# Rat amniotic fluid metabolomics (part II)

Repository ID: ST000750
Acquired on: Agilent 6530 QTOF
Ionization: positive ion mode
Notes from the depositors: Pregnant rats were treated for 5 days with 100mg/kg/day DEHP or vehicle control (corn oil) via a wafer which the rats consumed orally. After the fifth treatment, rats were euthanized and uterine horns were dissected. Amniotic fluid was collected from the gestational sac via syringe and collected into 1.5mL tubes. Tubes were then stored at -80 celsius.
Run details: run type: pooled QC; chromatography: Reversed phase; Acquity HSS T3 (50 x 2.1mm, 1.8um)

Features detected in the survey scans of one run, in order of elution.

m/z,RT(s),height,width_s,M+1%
185.124,1576,4.0e3,6,-
944.015,1576,3.9e3,10,-
917.990,1577,6.3e3,10,78
98.957,1577,4.9e3,10,-
614.728,1577,4.9e3,5,-
813.913,1577,9.7e3,5,55
551.638,1577,7.3e3,5,-
426.410,1577,7.2e3,6,55
735.770,1577,5.6e3,8,58
832.897,1578,1.0e4,5,66
127.965,1578,8.2e3,6,-
824.900,1578,6.8e3,6,-
797.851,1578,6.4e3,5,-
807.369,1579,4.2e3,4,-
774.637,1580,5.0e3,6,59
796.621,1580,1.3e4,5,53
862.627,1580,5.2e3,12,69
824.658,1581,7.4e3,6,72
806.635,1581,7.3e3,5,100
871.622,1581,6.6e3,8,-
455.288,1581,5.8e3,7,50
442.810,1581,5.3e3,3,64
422.298,1581,4.9e3,6,58
867.617,1581,4.5e3,3,-
808.593,1581,4.4e3,6,-
877.642,1581,4.3e3,7,62
99.970,1581,2.2e4,148,-
145.955,1581,2.1e4,148,-
846.635,1581,1.4e4,6,62
101.965,1581,8.5e3,148,-
629.514,1581,5.5e3,5,-
894.705,1581,4.1e3,3,-
176.953,1582,5.8e3,8,-
933.716,1582,4.5e3,5,-
642.575,1582,8.2e3,4,51
127.966,1582,7.5e3,5,-
844.619,1582,5.5e3,6,61
127.956,1583,7.9e3,6,-
667.528,1583,7.0e3,7,44
823.668,1583,5.5e3,7,-
